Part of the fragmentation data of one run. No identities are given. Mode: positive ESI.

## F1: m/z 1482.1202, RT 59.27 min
{"mz_array": [754.7226, 728.7809, 390.3290, 977.1735, 365.3963, 613.7590, 587.7813, 727.9235, 364.4059, 755.5656],
 "intensity_array": [100, 62, 30, 22, 13, 11, 9, 6, 5, 4]}

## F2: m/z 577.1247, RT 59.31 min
{"mz_array": [558.7202, 559.7222, 355.2261, 221.1801, 415.1974, 281.2631, 489.2388, 521.7083, 560.6760, 520.7414],
 "intensity_array": [100, 94, 79, 53, 44, 33, 25, 21, 12, 12]}

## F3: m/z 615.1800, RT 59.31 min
{"mz_array": [358.0668, 357.0665, 359.0646, 360.0650, 356.0697, 287.0061, 223.0801, 149.0443, 301.0583, 288.0062],
 "intensity_array": [100, 68, 60, 46, 28, 25, 23, 22, 20, 18]}

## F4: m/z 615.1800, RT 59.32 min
{"mz_array": [358.2171, 357.2095, 359.1880, 360.1966, 356.2385, 582.2966, 355.2145, 598.3244, 597.4265, 223.2083],
 "intensity_array": [100, 68, 62, 45, 29, 11, 9, 8, 7, 5]}

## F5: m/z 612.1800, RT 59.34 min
{"mz_array": [357.0667, 355.0692, 356.0697, 221.0838, 285.0092, 149.0446, 287.0064, 299.0611, 239.0943, 301.0581],
 "intensity_array": [100, 62, 39, 27, 25, 24, 20, 17, 17, 13]}

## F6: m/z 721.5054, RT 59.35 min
{"mz_array": [663.6625, 184.1507, 580.8660, 581.8239, 184.9512, 705.2970, 687.1823, 665.7567, 579.7893, 665.0012],
 "intensity_array": [100, 90, 50, 35, 20, 15, 9, 8, 7, 6]}

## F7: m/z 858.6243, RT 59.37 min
{"mz_array": [246.1896, 673.9142, 195.1422, 840.9459, 697.0665, 603.9374, 247.0432, 798.9436, 714.8772, 826.7733],
 "intensity_array": [100, 67, 58, 34, 12, 11, 10, 9, 7, 7]}

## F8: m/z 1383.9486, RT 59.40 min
{"mz_array": [815.0632, 815.9062, 816.9666, 748.1749, 692.9414, 586.1182, 818.9463, 790.7079, 1012.3749, 1261.4884],
 "intensity_array": [100, 77, 44, 31, 20, 18, 16, 16, 13, 12]}

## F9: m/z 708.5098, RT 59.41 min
{"mz_array": [495.2643, 551.3274, 439.2023, 607.3896, 383.1399],
 "intensity_array": [100, 48, 24, 10, 3]}

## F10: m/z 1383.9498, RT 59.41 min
{"mz_array": [814.8887, 816.7333, 815.9872, 883.6219, 1219.3334, 1326.4131, 1372.2690, 818.0896, 594.2811, 932.0166],
 "intensity_array": [100, 43, 42, 28, 26, 26, 26, 17, 12, 11]}

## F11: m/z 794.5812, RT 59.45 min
{"mz_array": [653.6938, 735.9348, 751.9016, 663.7896, 777.0353, 589.8465, 609.8025, 750.8661, 671.9738, 651.8745],
 "intensity_array": [100, 55, 20, 17, 13, 13, 11, 10, 9, 7]}

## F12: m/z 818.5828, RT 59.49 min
{"mz_array": [663.6760, 633.8264, 184.2037, 800.7811, 634.7753, 633.0020, 607.6214, 677.7550, 185.1615, 775.8673],
 "intensity_array": [100, 73, 16, 12, 8, 5, 5, 4, 4, 3]}

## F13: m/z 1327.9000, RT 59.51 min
{"mz_array": [664.7217, 665.6674, 663.7722, 609.6206, 495.6026, 496.5941, 607.7081, 551.5632, 440.4141, 552.7360],
 "intensity_array": [100, 44, 42, 24, 20, 16, 13, 12, 10, 10]}

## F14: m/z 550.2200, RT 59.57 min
{"mz_array": [533.2260, 531.6907, 369.2278, 221.1555, 443.2652, 295.1576, 519.8187, 517.3282, 442.4439, 266.2906],
 "intensity_array": [100, 53, 33, 31, 22, 17, 8, 4, 3, 2]}

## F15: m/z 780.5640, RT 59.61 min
{"mz_array": [391.4392, 390.4614, 762.9486, 639.8850, 761.8741, 663.7416, 745.9111, 388.4407, 763.9537, 603.8155],
 "intensity_array": [100, 86, 47, 34, 25, 16, 15, 14, 14, 12]}

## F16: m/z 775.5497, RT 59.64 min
{"mz_array": [184.0729, 283.2623, 311.2942, 255.2306, 164.0077, 120.9658, 496.2511, 733.5092, 635.5447, 551.3067],
 "intensity_array": [100, 37, 15, 14, 12, 8, 7, 7, 5, 4]}

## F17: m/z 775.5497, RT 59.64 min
{"mz_array": [733.7096, 663.7090, 184.1159, 635.8813, 591.7562, 412.5005, 653.9230, 607.7541, 734.6649, 664.8842],
 "intensity_array": [100, 38, 30, 24, 15, 5, 5, 4, 4, 4]}

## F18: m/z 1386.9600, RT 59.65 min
{"mz_array": [788.7816, 997.1403, 765.2896, 801.9974, 1067.1466, 687.9459, 1210.3457, 437.0526, 601.3583, 699.4286],
 "intensity_array": [100, 70, 66, 63, 50, 41, 41, 38, 37, 34]}

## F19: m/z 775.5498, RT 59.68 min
{"mz_array": [634.7988, 184.1373, 632.8184, 633.8121, 731.8739, 663.4701, 732.7577, 185.1521, 606.8431, 631.8563],
 "intensity_array": [100, 27, 24, 18, 7, 4, 4, 3, 3, 3]}

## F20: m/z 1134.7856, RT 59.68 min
{"mz_array": [973.3047, 629.9093, 647.9666, 492.9009, 462.7768, 649.6029, 810.9408, 275.1463, 680.7102, 1066.1796],
 "intensity_array": [100, 80, 76, 64, 60, 49, 37, 29, 25, 24]}

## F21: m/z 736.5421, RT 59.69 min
{"mz_array": [266.2835, 292.2990, 184.0728, 551.3243, 495.2454, 496.2622, 185.0773, 552.3301, 607.3843, 709.7942],
 "intensity_array": [100, 87, 72, 16, 15, 14, 12, 10, 8, 7]}

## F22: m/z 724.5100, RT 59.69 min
{"mz_array": [681.7820, 665.6677, 664.7294, 663.8391, 667.9066, 706.9532, 669.0374, 680.7535, 605.7136, 666.6211],
 "intensity_array": [100, 93, 84, 50, 19, 17, 10, 8, 8, 8]}

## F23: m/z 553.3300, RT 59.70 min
{"mz_array": [497.2706, 496.2678, 441.2081, 553.3336, 440.2054, 385.1445, 439.2017],
 "intensity_array": [100, 30, 23, 15, 14, 3, 3]}

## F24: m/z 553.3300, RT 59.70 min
{"mz_array": [496.4419, 497.4206, 495.5359, 498.2401],
 "intensity_array": [100, 90, 12, 2]}

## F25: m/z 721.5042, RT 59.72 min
{"mz_array": [184.2372, 579.7197, 307.9175, 664.7089, 580.6751, 498.1995, 710.7935, 262.0272, 156.1913, 346.7057],
 "intensity_array": [100, 32, 16, 16, 14, 8, 8, 6, 6, 6]}

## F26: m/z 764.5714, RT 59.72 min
{"mz_array": [664.7767, 663.6871, 602.8747, 665.6307, 624.8258, 584.8065, 579.8338, 703.8213, 608.5560, 509.2229],
 "intensity_array": [100, 45, 41, 24, 12, 12, 12, 12, 8, 4]}

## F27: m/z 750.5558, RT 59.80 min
{"mz_array": [663.7832, 609.8696, 707.8284, 608.7975, 607.7936, 185.2240, 164.1070, 552.8425, 732.2573, 693.7632],
 "intensity_array": [100, 69, 51, 19, 13, 8, 7, 7, 5, 5]}

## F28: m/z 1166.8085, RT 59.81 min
{"mz_array": [680.8583, 1005.0505, 1149.2123, 843.1985, 608.6865, 662.8783, 929.1815, 652.9437, 570.5001, 455.6742],
 "intensity_array": [100, 62, 32, 18, 15, 15, 15, 15, 15, 14]}

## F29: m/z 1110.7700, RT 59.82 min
{"mz_array": [910.9600, 508.6132, 1066.8472, 498.8217, 725.8376, 985.0294, 480.4609, 884.1356, 916.8060, 547.9034],
 "intensity_array": [100, 89, 84, 76, 72, 66, 59, 58, 55, 40]}

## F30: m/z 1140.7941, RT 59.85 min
{"mz_array": [654.8828, 1060.0875, 979.0577, 1109.2506, 1123.1196, 1060.7974, 977.8716, 1080.3215, 478.2972, 425.2184],
 "intensity_array": [100, 52, 50, 27, 25, 23, 21, 20, 19, 15]}

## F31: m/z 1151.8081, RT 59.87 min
{"mz_array": [666.8553, 384.2031, 664.9559, 425.4380, 592.4771, 1091.4456, 703.9583, 590.6310, 991.2642, 1093.4492],
 "intensity_array": [100, 100, 93, 90, 86, 81, 81, 66, 57, 53]}

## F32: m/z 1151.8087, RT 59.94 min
{"mz_array": [665.8368, 990.1112, 568.9720, 1062.6768, 539.3745, 947.9827, 920.9417, 1113.7361, 1092.1415, 687.7083],
 "intensity_array": [100, 80, 70, 52, 43, 39, 36, 33, 32, 26]}

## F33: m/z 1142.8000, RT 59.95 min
{"mz_array": [1125.0132, 981.1686, 656.9790, 1061.7255, 311.6652, 815.0229, 639.0482, 443.4323, 1067.1875, 973.2040],
 "intensity_array": [100, 99, 90, 56, 45, 30, 30, 29, 28, 23]}

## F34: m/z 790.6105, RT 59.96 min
{"mz_array": [184.0728, 185.0765, 186.0773, 187.0813, 124.9996],
 "intensity_array": [100, 33, 23, 4, 2]}

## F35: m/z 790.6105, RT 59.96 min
{"mz_array": [606.7928, 184.1478, 605.7428, 185.1143, 186.2335, 607.8588, 611.8065, 664.7670, 773.9857],
 "intensity_array": [100, 16, 10, 8, 5, 4, 3, 3, 2]}

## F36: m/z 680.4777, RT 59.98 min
{"mz_array": [662.8656, 663.7866, 644.8892, 661.9462, 624.4877, 622.8097],
 "intensity_array": [100, 24, 5, 5, 3, 2]}

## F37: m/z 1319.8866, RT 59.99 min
{"mz_array": [1117.0920, 955.2137, 1288.4062, 630.8721, 1078.3138, 1030.6235, 717.5005, 1180.1273, 1027.8380, 685.0923],
 "intensity_array": [100, 71, 37, 34, 29, 27, 26, 25, 25, 24]}

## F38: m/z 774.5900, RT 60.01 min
{"mz_array": [633.7930, 184.1349, 632.8175, 631.7745, 185.1245, 756.8967, 755.9279],
 "intensity_array": [100, 32, 22, 8, 5, 3, 2]}

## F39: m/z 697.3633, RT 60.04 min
{"mz_array": [680.4312, 340.1687, 679.2059, 566.8742, 678.4634, 324.3488, 641.7262],
 "intensity_array": [100, 32, 11, 5, 4, 3, 2]}

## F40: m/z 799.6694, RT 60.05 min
{"mz_array": [184.1710, 658.8417, 781.9044],
 "intensity_array": [100, 28, 26]}

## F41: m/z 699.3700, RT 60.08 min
{"mz_array": [682.7144, 682.0817, 681.0930, 568.8870, 342.2186, 340.2674, 680.2811, 642.6635, 342.8590, 567.9283],
 "intensity_array": [100, 81, 24, 21, 17, 16, 11, 6, 6, 4]}

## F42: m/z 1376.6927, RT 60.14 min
{"mz_array": [791.0812, 1173.2690, 774.8682, 705.8934, 1010.7649, 1359.8561, 770.7298, 1012.2190, 997.9133, 613.3662],
 "intensity_array": [100, 48, 48, 45, 45, 44, 41, 40, 27, 25]}

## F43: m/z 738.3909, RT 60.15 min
{"mz_array": [266.2835, 267.2869, 268.2900, 695.4952, 164.0080, 294.3147],
 "intensity_array": [100, 83, 9, 3, 3, 2]}

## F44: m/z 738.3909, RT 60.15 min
{"mz_array": [695.7479, 663.7856, 268.3382, 720.9110, 695.0262, 719.9233, 681.8440, 694.2692, 583.8470, 721.8187],
 "intensity_array": [100, 64, 48, 44, 34, 19, 15, 11, 10, 9]}

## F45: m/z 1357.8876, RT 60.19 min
{"mz_array": [789.9359, 788.9456, 1340.4224, 1155.3650, 1326.5519, 1067.1840, 668.8801, 1135.2913, 1319.0768, 1346.9935],
 "intensity_array": [100, 43, 26, 24, 16, 14, 13, 11, 11, 11]}

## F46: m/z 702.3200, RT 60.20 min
{"mz_array": [364.3661, 339.4012, 684.7612, 390.4128, 392.4236, 365.2453, 645.7280, 683.8421, 584.8378],
 "intensity_array": [100, 27, 18, 8, 5, 4, 3, 3, 2]}

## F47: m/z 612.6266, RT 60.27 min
{"mz_array": [594.8593, 538.7754, 524.7667, 510.7429, 454.6745, 496.7122, 468.7188, 552.8159, 482.7153, 408.6865],
 "intensity_array": [100, 18, 17, 17, 16, 15, 12, 12, 10, 7]}

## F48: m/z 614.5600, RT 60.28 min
{"mz_array": [502.3513, 595.6209, 539.5584, 525.5428, 297.3342, 511.5276, 455.4642, 497.5110, 558.4142, 296.3304],
 "intensity_array": [100, 91, 56, 52, 48, 47, 45, 45, 44, 40]}

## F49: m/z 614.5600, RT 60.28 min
{"mz_array": [595.8605, 558.6335, 596.8208, 525.7599, 539.7881, 511.7254, 557.5969, 497.7146, 409.7419, 483.8035],
 "intensity_array": [100, 78, 42, 16, 13, 13, 12, 12, 10, 9]}

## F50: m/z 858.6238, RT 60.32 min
{"mz_array": [196.2245, 673.8259, 246.1878, 840.9816, 184.1426, 195.1879, 717.7844, 798.8959, 745.9207, 603.8556],
 "intensity_array": [100, 87, 48, 24, 13, 11, 9, 7, 6, 5]}

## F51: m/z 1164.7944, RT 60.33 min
{"mz_array": [1147.6931, 1147.0271, 552.5741, 1150.4337, 786.0835, 498.2124, 660.9946, 1077.1536, 642.9246, 381.4185],
 "intensity_array": [100, 52, 48, 47, 43, 40, 40, 39, 36, 34]}

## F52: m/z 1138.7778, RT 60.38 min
{"mz_array": [1121.1508, 1027.3553, 578.3888, 1079.1578, 1107.2203, 825.2078, 536.5819, 652.2012, 601.7090, 656.0314],
 "intensity_array": [100, 63, 63, 35, 33, 32, 31, 31, 28, 27]}

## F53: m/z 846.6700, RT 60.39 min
{"mz_array": [661.8176, 787.8176, 828.9597, 660.8070, 659.7738, 788.8488, 828.2228, 184.2146, 705.8809, 829.9983],
 "intensity_array": [100, 16, 11, 10, 9, 6, 3, 3, 3, 2]}

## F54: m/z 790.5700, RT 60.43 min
{"mz_array": [605.7458, 184.1114, 185.0939, 186.0922, 649.8582],
 "intensity_array": [100, 63, 13, 3, 2]}

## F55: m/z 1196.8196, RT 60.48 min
{"mz_array": [1179.2617, 873.1639, 594.9815, 1121.2186, 636.5275, 1162.1387, 699.8259, 1174.9137, 1168.2957, 1180.1722],
 "intensity_array": [100, 93, 31, 28, 23, 22, 21, 20, 19, 19]}

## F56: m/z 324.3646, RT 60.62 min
{"mz_array": [306.3114, 307.3205, 264.2868, 239.2817, 263.2441, 294.1346, 315.0065, 246.1097, 210.2202, 280.3260],
 "intensity_array": [100, 46, 32, 11, 8, 7, 7, 7, 7, 7]}

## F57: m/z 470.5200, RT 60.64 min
{"mz_array": [451.7916, 452.8351],
 "intensity_array": [100, 5]}

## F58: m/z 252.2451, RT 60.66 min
{"mz_array": [180.2331, 195.2484, 181.0303],
 "intensity_array": [100, 9, 6]}

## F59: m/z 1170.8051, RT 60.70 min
{"mz_array": [684.9875, 1009.0961, 1153.0466, 847.0378, 667.0348, 435.4327, 1059.0491, 1065.1229, 1130.4275, 1040.5563],
 "intensity_array": [100, 73, 62, 40, 25, 23, 21, 19, 18, 17]}

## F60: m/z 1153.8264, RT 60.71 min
{"mz_array": [668.9252, 1137.2246, 667.8662, 1097.7906, 498.5215, 594.7120, 499.5503, 631.8732, 830.9579, 650.8849],
 "intensity_array": [100, 65, 65, 49, 42, 42, 41, 36, 32, 31]}

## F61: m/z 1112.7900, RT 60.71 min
{"mz_array": [1081.2162, 752.8666, 1000.1124, 506.4444, 1095.4786, 604.9541, 754.0406, 951.0554, 472.1597, 715.7301],
 "intensity_array": [100, 84, 69, 62, 60, 57, 55, 54, 54, 51]}

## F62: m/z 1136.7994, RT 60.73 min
{"mz_array": [650.9017, 1105.4231, 812.8521, 552.6084, 1078.1074, 632.0373, 632.9282, 975.0546, 1100.9745, 982.2402],
 "intensity_array": [100, 64, 64, 32, 29, 28, 20, 19, 16, 13]}

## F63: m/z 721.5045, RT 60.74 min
{"mz_array": [184.1784, 704.0216, 702.9857, 675.9603, 663.8654, 185.0312, 579.8430, 665.7628, 580.8485, 371.2110],
 "intensity_array": [100, 15, 12, 11, 10, 10, 8, 7, 6, 6]}

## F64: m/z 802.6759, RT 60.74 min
{"mz_array": [640.8647, 759.7748, 184.1095, 661.8016, 679.8087, 784.9395, 184.8104, 617.8583],
 "intensity_array": [100, 56, 27, 9, 5, 5, 4, 3]}

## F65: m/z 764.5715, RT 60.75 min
{"mz_array": [365.4425, 665.6365, 184.0740, 721.7402, 579.7411, 664.6586, 747.0316, 663.6405, 745.9351, 293.2890],
 "intensity_array": [100, 77, 55, 32, 31, 30, 26, 20, 14, 12]}

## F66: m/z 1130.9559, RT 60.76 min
{"mz_array": [969.0856, 644.8680, 626.8523, 570.4124, 1113.3167, 1114.1844, 970.1061, 1083.6320, 461.4390, 526.7153],
 "intensity_array": [100, 73, 41, 35, 28, 28, 26, 20, 19, 18]}

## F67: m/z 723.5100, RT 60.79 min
{"mz_array": [678.7084, 705.8848, 664.7422, 677.7180, 667.7153, 704.9830, 184.1820, 706.7169, 622.6708, 665.8853],
 "intensity_array": [100, 81, 67, 58, 56, 50, 41, 36, 30, 19]}

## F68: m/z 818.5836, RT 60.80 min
{"mz_array": [184.0728, 156.1379, 185.0767, 186.0770, 633.5789, 142.1226, 495.2332, 104.1065, 373.2373, 616.1132],
 "intensity_array": [100, 38, 27, 17, 17, 13, 6, 5, 4, 4]}

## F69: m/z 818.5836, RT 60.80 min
{"mz_array": [633.8368, 663.7002, 632.8796, 631.8688, 775.7981, 759.6799, 634.4507, 801.0563, 677.8361, 184.1361],
 "intensity_array": [100, 47, 5, 5, 5, 5, 5, 4, 3, 3]}

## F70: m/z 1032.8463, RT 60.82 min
{"mz_array": [565.0016, 977.0126, 1015.1807, 921.1288, 448.3013, 420.3883, 490.9873, 565.8905, 472.5374, 596.9653],
 "intensity_array": [100, 84, 57, 53, 43, 35, 27, 24, 23, 21]}

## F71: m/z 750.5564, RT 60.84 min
{"mz_array": [663.7621, 707.8228, 609.8458, 650.0540, 390.4818, 732.7172, 577.3619, 608.7296, 670.1392, 184.2109],
 "intensity_array": [100, 31, 29, 25, 22, 15, 15, 14, 14, 13]}

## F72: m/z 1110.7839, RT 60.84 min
{"mz_array": [1093.4037, 900.9342, 755.8470, 479.3697, 663.7212, 1049.0995, 487.3636, 717.7640, 772.8035, 488.5699],
 "intensity_array": [100, 61, 46, 43, 43, 39, 32, 32, 29, 24]}

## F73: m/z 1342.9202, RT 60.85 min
{"mz_array": [1053.0496, 1327.8632, 1231.3785, 921.8317, 285.0878, 787.1090, 986.9163, 949.6240, 783.7212, 1326.7662],
 "intensity_array": [100, 31, 30, 20, 20, 15, 15, 13, 12, 11]}

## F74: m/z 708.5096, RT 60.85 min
{"mz_array": [551.3271, 607.3892, 495.2639, 184.0724, 663.4520, 439.2041, 552.3177, 106.9110, 320.3153, 275.2275],
 "intensity_array": [100, 67, 49, 16, 15, 6, 3, 2, 2, 2]}

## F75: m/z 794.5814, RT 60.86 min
{"mz_array": [751.7847, 735.7737, 653.7842, 776.9557, 609.8837, 639.9246, 607.7791, 671.9402, 670.9120, 632.8257],
 "intensity_array": [100, 75, 54, 22, 11, 9, 9, 7, 6, 6]}

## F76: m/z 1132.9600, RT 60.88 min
{"mz_array": [971.0173, 972.0170, 646.9694, 645.8939, 628.8148, 644.9703, 1115.1368, 628.1396, 626.8832, 665.9317],
 "intensity_array": [100, 38, 15, 10, 8, 7, 6, 5, 5, 4]}

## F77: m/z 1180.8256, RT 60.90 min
{"mz_array": [695.0039, 1163.2944, 1019.1294, 1149.1019, 675.8986, 1147.4600, 1001.1431, 995.1238, 496.5972, 714.1180],
 "intensity_array": [100, 36, 35, 30, 22, 20, 19, 19, 18, 16]}

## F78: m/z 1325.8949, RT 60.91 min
{"mz_array": [732.7131, 1304.2897, 1047.7783, 1104.0734, 331.2408, 1226.9900, 310.3579, 966.5082, 885.1089, 683.6733],
 "intensity_array": [100, 91, 90, 83, 68, 53, 51, 51, 42, 42]}

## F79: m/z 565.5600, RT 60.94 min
{"mz_array": [547.7765, 548.7983, 546.9105, 328.0960, 300.3633, 370.7393, 509.6729, 508.9444],
 "intensity_array": [100, 16, 11, 10, 9, 5, 4, 3]}

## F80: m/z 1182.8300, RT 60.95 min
{"mz_array": [1021.1326, 1165.3008, 857.8784, 695.0635, 1019.9749, 1151.3501, 596.6901, 868.9475, 1146.9906, 568.8007],
 "intensity_array": [100, 96, 54, 45, 35, 33, 31, 31, 31, 31]}

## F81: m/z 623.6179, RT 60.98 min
{"mz_array": [511.2596, 567.3217, 605.6448, 455.2001, 604.6425, 300.2903, 551.3101, 301.2922, 300.3247, 95.0854],
 "intensity_array": [100, 93, 71, 34, 34, 29, 21, 20, 19, 15]}

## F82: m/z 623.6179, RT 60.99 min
{"mz_array": [565.7691, 605.8576, 604.8445, 567.5416, 606.8228, 282.3490, 566.5289, 587.7524, 511.5889, 595.9119],
 "intensity_array": [100, 81, 66, 54, 17, 6, 5, 5, 3, 3]}

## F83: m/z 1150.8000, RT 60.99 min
{"mz_array": [1132.9768, 926.9612, 1090.8424, 522.5977, 329.2519, 1118.1619, 696.7994, 590.6068, 565.9031, 842.6436],
 "intensity_array": [100, 34, 31, 30, 29, 28, 27, 24, 24, 22]}

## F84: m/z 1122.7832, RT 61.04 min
{"mz_array": [1105.0930, 510.7621, 852.9495, 518.5070, 1011.1382, 718.9497, 794.9226, 258.0455, 525.3766, 394.3665],
 "intensity_array": [100, 24, 24, 23, 22, 19, 18, 18, 16, 14]}

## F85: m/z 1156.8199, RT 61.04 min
{"mz_array": [995.0125, 1139.3027, 669.7395, 653.1765, 993.3853, 671.0665, 554.5265, 571.4830, 831.9711, 766.8063],
 "intensity_array": [100, 70, 34, 34, 31, 22, 21, 19, 17, 14]}

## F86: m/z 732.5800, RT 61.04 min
{"mz_array": [184.0731, 368.3237, 369.3265, 367.3203, 340.2924, 339.2888, 341.2955, 365.2642, 364.2605],
 "intensity_array": [100, 25, 15, 14, 7, 6, 4, 3, 3]}

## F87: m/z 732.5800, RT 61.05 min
{"mz_array": [364.3973, 365.4160, 713.7853, 393.4454, 392.4507, 367.4515, 366.4042, 714.8229, 184.1778, 394.4240],
 "intensity_array": [100, 98, 44, 35, 31, 28, 25, 25, 16, 10]}

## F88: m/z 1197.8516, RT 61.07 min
{"mz_array": [1181.2791, 849.0529, 748.7439, 1086.0427, 1163.1532, 1183.1237, 1079.3466, 588.2985, 1140.3093, 1164.2794],
 "intensity_array": [100, 45, 45, 37, 35, 31, 31, 29, 27, 25]}

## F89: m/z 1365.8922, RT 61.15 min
{"mz_array": [1348.3973, 1347.4858, 1024.4919, 1145.1824, 1001.2201, 1333.2611, 1256.5940, 1294.3499, 1253.6371, 1336.9194],
 "intensity_array": [100, 90, 71, 70, 54, 41, 40, 34, 33, 33]}

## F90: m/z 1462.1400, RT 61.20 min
{"mz_array": [731.8254, 730.7935, 732.8055, 392.4591, 983.1816, 982.1747, 393.4862, 590.7782, 955.0325, 589.8142],
 "intensity_array": [100, 87, 75, 36, 29, 24, 21, 17, 13, 11]}

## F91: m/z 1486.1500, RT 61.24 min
{"mz_array": [756.8415, 730.8037, 392.4618, 979.1237, 1007.2034, 615.7526, 755.8024, 589.8068, 731.8109, 754.8355],
 "intensity_array": [100, 58, 23, 18, 18, 15, 14, 11, 5, 4]}

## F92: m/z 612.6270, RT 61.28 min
{"mz_array": [594.8444, 482.6967, 496.6975, 566.7731, 552.7863, 578.9239, 510.7967, 524.7723, 538.7823, 436.6510],
 "intensity_array": [100, 11, 9, 7, 7, 6, 6, 5, 5, 5]}

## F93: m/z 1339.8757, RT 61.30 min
{"mz_array": [1322.2059, 1304.2194, 772.8466, 1171.0101, 747.0107, 745.0748, 971.9832, 739.8357, 1119.3595, 1232.1530],
 "intensity_array": [100, 61, 52, 46, 41, 41, 32, 27, 26, 24]}

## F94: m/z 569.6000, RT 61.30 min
{"mz_array": [300.3256, 569.6053, 301.3291, 296.3308, 97.1011, 312.3257, 550.5918, 268.2715, 111.1168, 272.2946],
 "intensity_array": [100, 49, 17, 8, 6, 6, 5, 4, 4, 3]}

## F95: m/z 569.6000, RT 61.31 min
{"mz_array": [550.8298, 551.8292, 513.5680],
 "intensity_array": [100, 54, 24]}

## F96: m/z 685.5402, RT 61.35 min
{"mz_array": [667.8649, 568.7967, 666.9337, 430.2447, 622.9501, 429.2154, 648.8766, 553.8446, 628.7654, 552.8265],
 "intensity_array": [100, 85, 83, 45, 37, 36, 34, 28, 26, 23]}

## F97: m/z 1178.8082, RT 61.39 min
{"mz_array": [1017.1730, 1016.0703, 1161.2074, 566.7941, 693.0425, 1015.0442, 617.5173, 514.6207, 1097.7511, 855.0225],
 "intensity_array": [100, 36, 35, 30, 14, 13, 13, 12, 11, 11]}

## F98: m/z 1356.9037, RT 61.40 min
{"mz_array": [788.9249, 789.8969, 775.0302, 760.8613, 1339.3384, 843.2397, 1325.3855, 762.0414, 1126.7687, 881.8441],
 "intensity_array": [100, 32, 28, 26, 26, 24, 22, 20, 18, 15]}

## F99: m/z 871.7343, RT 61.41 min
{"mz_array": [686.8488, 686.0339, 854.0869, 758.9930, 813.9105, 853.3240, 620.6713, 283.2781, 687.5823, 811.8744],
 "intensity_array": [100, 19, 15, 8, 5, 5, 4, 3, 3, 3]}

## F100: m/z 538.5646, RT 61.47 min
{"mz_array": [520.7200, 239.2964, 521.4077, 503.7140, 505.1844, 508.7671, 519.8465, 482.5011, 268.2398, 283.1732],
 "intensity_array": [100, 52, 49, 25, 16, 15, 11, 6, 5, 5]}

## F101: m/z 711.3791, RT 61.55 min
{"mz_array": [694.1963, 337.4168, 692.8602, 340.1143, 655.7448, 665.6921, 590.7868, 580.8585, 666.6650, 612.7014],
 "intensity_array": [100, 79, 55, 21, 15, 13, 11, 8, 8, 7]}

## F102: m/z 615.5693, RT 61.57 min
{"mz_array": [597.8038, 596.8334, 559.6475, 598.6484, 557.9104, 579.8781, 470.7449, 414.6832, 484.7820, 469.7617],
 "intensity_array": [100, 67, 12, 8, 7, 7, 7, 7, 6, 6]}

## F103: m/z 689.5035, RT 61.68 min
{"mz_array": [577.3797, 521.3171, 633.4429, 443.2701, 387.2076, 361.0250, 362.0260, 311.2941, 255.2314, 465.2540],
 "intensity_array": [100, 68, 53, 19, 17, 9, 8, 8, 7, 7]}

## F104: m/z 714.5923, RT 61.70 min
{"mz_array": [696.9301, 596.8391, 597.8585, 695.9103, 677.9838, 627.7429, 678.9482, 697.7811, 583.8936, 667.9642],
 "intensity_array": [100, 93, 75, 74, 65, 39, 26, 18, 15, 13]}

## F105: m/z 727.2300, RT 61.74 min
{"mz_array": [627.7172, 709.9167, 628.7914, 388.3660, 595.9249, 596.8148, 708.7975, 390.4456, 670.6715, 363.3854],
 "intensity_array": [100, 82, 52, 44, 43, 43, 41, 37, 34, 22]}

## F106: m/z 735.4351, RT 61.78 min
{"mz_array": [379.4683, 718.3521, 184.0975, 593.7635, 689.6106, 322.1995, 690.6993, 716.8322, 637.7885, 594.7813],
 "intensity_array": [100, 56, 40, 29, 25, 24, 21, 12, 10, 8]}

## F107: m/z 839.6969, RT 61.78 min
{"mz_array": [184.0853, 469.6887, 821.9873, 780.7916, 468.6789, 470.6813, 779.8079, 699.9600, 184.8143, 727.8763],
 "intensity_array": [100, 34, 28, 28, 23, 7, 6, 5, 4, 4]}

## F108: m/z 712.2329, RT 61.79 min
{"mz_array": [294.3147, 295.3180, 266.2836, 352.3920, 610.5506, 267.2862, 694.7020, 342.3716, 676.6934, 371.4060],
 "intensity_array": [100, 19, 18, 5, 4, 4, 3, 2, 2, 2]}

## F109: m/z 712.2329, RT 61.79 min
{"mz_array": [676.9523, 694.9889, 696.0092, 678.0153, 667.8811, 656.7859, 581.9363, 610.8453, 595.8444, 596.9403],
 "intensity_array": [100, 100, 80, 58, 36, 22, 21, 19, 18, 15]}

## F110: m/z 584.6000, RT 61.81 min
{"mz_array": [584.5962, 356.3517, 566.5862, 299.3179, 296.3306, 384.3831, 370.3668, 328.3204, 398.3989, 550.5908],
 "intensity_array": [100, 66, 13, 7, 5, 4, 3, 2, 2, 2]}

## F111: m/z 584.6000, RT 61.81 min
{"mz_array": [566.8338, 565.8498, 567.8209, 548.8439, 550.8594],
 "intensity_array": [100, 9, 7, 3, 3]}

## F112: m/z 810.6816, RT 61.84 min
{"mz_array": [627.5879, 184.0729, 751.5814, 146.9814, 264.2684, 626.5831, 207.9974, 605.5437, 252.2677, 750.5724],
 "intensity_array": [100, 63, 39, 37, 13, 12, 11, 8, 3, 3]}

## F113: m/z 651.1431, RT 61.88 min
{"mz_array": [632.8751, 633.8397, 595.6642, 594.7211, 592.8192, 489.2397, 221.1963, 355.1108, 591.7845, 429.2738],
 "intensity_array": [100, 46, 25, 16, 14, 10, 10, 10, 7, 7]}

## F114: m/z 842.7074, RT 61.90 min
{"mz_array": [657.8229, 680.9211, 184.1662, 825.0254, 658.7883],
 "intensity_array": [100, 34, 12, 4, 2]}

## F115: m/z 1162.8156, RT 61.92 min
{"mz_array": [676.9114, 657.9434, 1145.0762, 676.0806, 1001.0747, 658.8644, 839.1117, 675.4492, 656.8865, 1000.1674],
 "intensity_array": [100, 71, 52, 51, 40, 39, 35, 30, 24, 23]}

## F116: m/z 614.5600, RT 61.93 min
{"mz_array": [595.8699, 596.8290, 579.8530, 597.7192, 469.6543, 483.7461, 409.6901, 455.7005, 441.6750, 482.7934],
 "intensity_array": [100, 55, 25, 19, 15, 9, 8, 7, 7, 5]}

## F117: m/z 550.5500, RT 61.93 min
{"mz_array": [123.1164, 532.5472, 109.1011, 97.1007, 225.0436, 221.0825, 494.4158, 131.8347, 341.3808, 237.2322],
 "intensity_array": [100, 92, 77, 67, 49, 41, 41, 38, 37, 37]}

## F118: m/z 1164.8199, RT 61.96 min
{"mz_array": [1148.4755, 560.5740, 650.8392, 660.8917, 1133.2275, 1001.0607, 1060.4760, 429.4916, 762.0779, 821.0775],
 "intensity_array": [100, 71, 58, 58, 52, 51, 48, 48, 46, 45]}

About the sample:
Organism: Homo sapiens
MS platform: LTQ Orbitrap Velos
Study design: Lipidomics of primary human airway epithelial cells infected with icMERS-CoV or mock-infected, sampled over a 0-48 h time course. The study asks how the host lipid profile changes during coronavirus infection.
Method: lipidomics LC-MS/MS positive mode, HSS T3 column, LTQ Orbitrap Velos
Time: 48 h
Treatment: icMERS-CoV infection
Material: primary human airway epithelial cells
Data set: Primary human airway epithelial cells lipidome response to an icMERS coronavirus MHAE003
